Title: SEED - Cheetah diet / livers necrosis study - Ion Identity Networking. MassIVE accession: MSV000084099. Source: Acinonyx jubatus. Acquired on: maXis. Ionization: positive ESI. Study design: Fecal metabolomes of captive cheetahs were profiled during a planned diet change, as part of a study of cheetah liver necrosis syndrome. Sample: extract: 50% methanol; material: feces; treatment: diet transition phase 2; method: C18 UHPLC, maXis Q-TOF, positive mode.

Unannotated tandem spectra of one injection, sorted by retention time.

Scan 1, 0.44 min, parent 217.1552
70.067 120
72.080 999
73.083 67
84.080 162
84.960 51
112.088 47
116.069 155
120.083 61
125.067 41
215.129 65

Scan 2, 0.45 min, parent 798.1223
132.045 31
132.081 26
142.065 20
159.091 28
160.076 922
161.078 121
177.102 999
178.106 162
622.026 48

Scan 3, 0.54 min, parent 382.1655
84.960 95
138.023 47
156.033 98
174.045 81
184.028 934
185.031 68
192.054 37
202.039 999
203.042 73
220.050 365
221.053 34
283.097 134
301.108 62

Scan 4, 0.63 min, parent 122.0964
77.038 577
78.042 51
79.054 360
80.058 53
95.049 235
102.046 28
103.054 683
104.056 54
105.045 200
105.070 999
106.073 128

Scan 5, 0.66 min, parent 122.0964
77.038 654
78.042 75
79.054 355
80.057 57
95.049 180
96.052 31
103.054 819
104.058 52
105.045 244
105.070 999
106.073 165

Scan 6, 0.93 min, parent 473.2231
70.063 58
116.070 215
122.060 73
161.071 60
166.049 63
195.077 709
196.079 129
213.083 53
223.073 999
224.074 152
232.146 62
294.148 226
322.137 132

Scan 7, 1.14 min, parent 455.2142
116.071 140
166.050 78
195.076 957
196.082 85
223.073 999
224.074 133
232.145 40
260.138 43
294.143 84
295.148 48

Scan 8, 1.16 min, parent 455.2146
72.079 35
116.070 123
117.075 37
122.059 51
166.044 34
195.077 604
213.085 45
223.072 999
224.075 116
225.072 32
232.143 53
294.148 125
322.142 54

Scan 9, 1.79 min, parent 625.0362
393.971 22
475.995 25
477.991 38
540.006 114
558.018 33
622.029 999
623.032 173

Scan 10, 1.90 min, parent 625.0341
393.970 25
455.986 21
475.995 25
477.990 44
540.006 107
558.017 38
622.029 999
623.032 167

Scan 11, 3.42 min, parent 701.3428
86.097 125
104.052 267
159.059 191
189.071 87
220.134 328
221.143 82
245.186 203
248.128 246
267.117 467
275.141 122
293.095 999
294.100 181
302.154 114
406.177 236

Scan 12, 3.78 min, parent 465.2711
126.102 45
137.048 40
170.092 176
171.094 41
180.111 42
197.140 41
206.093 47
224.104 71
241.130 218
285.159 228
343.169 180
344.174 999
345.175 107
465.269 370

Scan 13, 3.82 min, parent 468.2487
86.096 24
150.055 65
152.071 25
225.140 22
271.146 52
281.133 29
285.160 224
286.163 58
301.155 33
343.167 128
344.174 999
345.178 283
346.182 33
468.248 80

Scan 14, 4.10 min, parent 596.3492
343.166 432
344.173 999
345.176 394
346.181 51
468.249 162
469.255 154
470.264 152
471.268 37
593.331 293
594.335 138
596.351 34

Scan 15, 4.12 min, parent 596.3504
166.090 20
180.102 22
343.165 467
344.173 999
345.178 633
346.183 109
468.249 163
469.254 132
470.265 451
471.270 113
593.330 248
594.335 100
596.353 106

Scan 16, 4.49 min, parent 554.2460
124.120 42
463.229 49
481.255 57
506.187 37
507.746 37
536.236 130
551.355 87
552.359 70
554.245 999

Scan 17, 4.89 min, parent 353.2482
143.086 671
145.101 858
157.101 691
169.101 655
170.109 462
171.118 660
185.132 529
209.132 528
225.164 529
235.148 999
245.155 534
297.186 609
317.227 484
353.250 532

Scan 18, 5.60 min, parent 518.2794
395.226 227
411.221 235
413.236 482
414.244 199
429.231 663
431.247 999
432.247 298
447.242 870
449.256 654
450.262 266
465.256 760
466.254 250
467.266 577
468.270 173

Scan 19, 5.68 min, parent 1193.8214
411.252 35
413.267 999
414.271 247
415.274 43
431.278 35
605.396 32
605.900 25
803.542 134
804.546 75
805.548 21

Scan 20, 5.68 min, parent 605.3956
309.257 245
355.263 254
400.245 591
400.747 333
401.253 392
408.242 370
409.250 999
409.752 527
410.256 293
418.255 328
426.253 407
426.752 207
427.215 217
445.229 359

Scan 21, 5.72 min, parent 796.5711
325.253 24
371.259 192
372.262 52
389.270 126
390.273 34
406.295 37
408.243 28
411.252 999
412.255 179
413.264 47
426.254 54
426.755 29

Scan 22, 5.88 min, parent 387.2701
147.117 128
185.136 51
231.178 53
309.257 63
325.249 57
387.272 999

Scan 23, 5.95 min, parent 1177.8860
339.269 59
357.280 999
358.283 255
359.286 33
375.290 182
376.293 51
393.300 22
767.582 28
785.592 149
786.596 82
787.599 21

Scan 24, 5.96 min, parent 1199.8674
357.279 26
413.267 191
414.270 54
415.282 999
416.286 266
417.289 43
433.293 135
434.297 36
807.574 185
808.576 105
809.580 29

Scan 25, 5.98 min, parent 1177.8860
339.269 61
355.265 22
357.280 999
358.283 264
359.286 32
373.274 33
375.290 175
376.294 49
767.582 25
785.592 127
786.596 68

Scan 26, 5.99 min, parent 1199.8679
357.280 28
413.267 501
414.270 151
415.283 999
416.286 250
417.289 45
433.293 140
434.297 30
807.574 191
808.577 104
809.581 29

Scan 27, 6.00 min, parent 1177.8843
339.269 63
355.264 31
357.280 999
358.283 264
359.286 35
373.274 50
375.290 174
376.293 47
767.582 23
783.576 24
785.592 115
786.595 60

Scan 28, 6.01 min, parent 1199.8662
357.280 25
413.267 834
414.271 218
415.282 999
416.286 247
417.290 36
433.293 129
434.296 31
805.557 28
807.574 175
808.576 82
809.579 22

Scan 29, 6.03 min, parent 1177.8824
339.266 37
355.265 70
356.268 34
357.279 999
358.282 279
359.287 27
373.275 151
374.277 34
375.290 131
376.295 27
783.582 29
784.578 41
785.589 72
786.592 33

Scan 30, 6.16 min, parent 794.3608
292.212 124
674.322 58
675.312 80
734.335 153
735.344 148
794.356 999

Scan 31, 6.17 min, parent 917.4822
917.488 999

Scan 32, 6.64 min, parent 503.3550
501.278 33
501.357 986
503.355 999

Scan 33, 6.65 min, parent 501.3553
501.354 999

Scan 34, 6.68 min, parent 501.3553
499.387 33
501.354 999

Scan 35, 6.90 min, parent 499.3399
397.240 193
415.253 528
433.262 553
434.265 198
451.273 644
452.276 144
499.342 999

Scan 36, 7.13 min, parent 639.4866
321.211 225
337.099 51
339.221 881
340.227 159
341.222 37
357.232 999
358.237 238
375.243 453
376.251 56
639.487 380

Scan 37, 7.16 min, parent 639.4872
321.100 43
321.213 135
339.223 778
340.217 141
345.235 40
357.233 999
358.230 213
375.243 399
376.237 47
639.483 243

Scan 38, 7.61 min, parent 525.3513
81.032 55
505.338 80
522.603 96
525.354 999

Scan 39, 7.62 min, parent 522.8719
117.090 999
281.177 636
447.293 933

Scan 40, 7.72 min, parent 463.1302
73.047 93
207.033 180
223.063 553
224.064 129
225.044 999
226.042 143
227.021 106
266.996 160
281.052 392
282.049 174
285.013 95
299.063 923
300.065 341
301.061 102

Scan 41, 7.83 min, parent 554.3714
506.346 43
551.632 187
552.631 66
554.371 999

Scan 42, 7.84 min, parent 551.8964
157.104 752
389.249 791
505.333 999
509.290 841

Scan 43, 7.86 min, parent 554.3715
313.202 34
389.252 83
505.334 44
506.337 47
551.632 109
554.373 999

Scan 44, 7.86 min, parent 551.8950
175.134 820
311.301 700
313.201 683
331.213 957
389.256 795
447.289 769
447.318 999

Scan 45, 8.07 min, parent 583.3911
282.068 32
389.256 44
447.296 37
448.292 25
505.336 74
558.026 59
583.392 999

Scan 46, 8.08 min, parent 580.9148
117.088 871
313.195 834
371.242 766
389.251 699
447.295 676
505.334 999

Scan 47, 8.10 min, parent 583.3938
117.090 26
313.196 29
447.290 81
505.343 36
558.013 26
583.393 999

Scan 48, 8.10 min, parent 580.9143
175.132 980
233.181 864
331.210 893
389.249 730
448.292 941
505.323 884
563.373 999

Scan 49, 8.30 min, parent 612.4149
175.136 32
283.263 38
475.142 37
505.344 55
563.380 48
612.413 999

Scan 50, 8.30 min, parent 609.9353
117.089 999
331.208 384
515.185 586
563.367 538

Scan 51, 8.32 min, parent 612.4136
283.264 55
284.269 23
313.200 33
331.214 39
389.253 36
390.254 25
447.293 25
505.334 41
531.230 26
563.367 29
612.415 999

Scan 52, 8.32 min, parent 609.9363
117.091 677
186.123 828
283.266 999
284.273 677
331.214 519
389.249 677
390.249 480
447.293 784
475.158 658
505.343 607
531.217 525
563.379 898

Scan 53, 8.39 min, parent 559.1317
223.065 150
225.059 73
226.059 41
227.042 59
268.994 41
283.053 62
287.006 69
299.068 54
301.063 89
355.069 75
356.074 112
357.070 209
358.070 63
559.132 999

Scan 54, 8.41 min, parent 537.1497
73.046 127
207.035 146
223.064 578
225.044 379
267.002 330
281.052 196
282.052 128
285.011 524
286.012 185
299.062 390
355.070 999
356.070 384
357.068 213
371.099 205

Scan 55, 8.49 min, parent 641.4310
283.265 217
284.821 55
311.297 164
639.603 49
641.438 999

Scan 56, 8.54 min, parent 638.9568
233.179 264
283.262 999
284.271 306
311.296 797
331.217 322
389.248 579
447.291 410
563.384 351
621.420 254
637.393 410

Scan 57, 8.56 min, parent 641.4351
117.089 55
153.002 36
283.264 69
311.297 58
389.246 26
429.283 24
447.292 25
638.600 25
639.616 26
641.436 999

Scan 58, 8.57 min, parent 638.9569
184.893 405
283.268 413
311.293 999
313.205 426
331.213 360
389.248 569
447.293 606
505.327 438

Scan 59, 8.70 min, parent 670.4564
175.135 46
311.295 77
312.296 51
670.458 999

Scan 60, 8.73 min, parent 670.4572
162.909 33
311.297 51
389.258 37
447.295 64
505.336 36
670.458 999
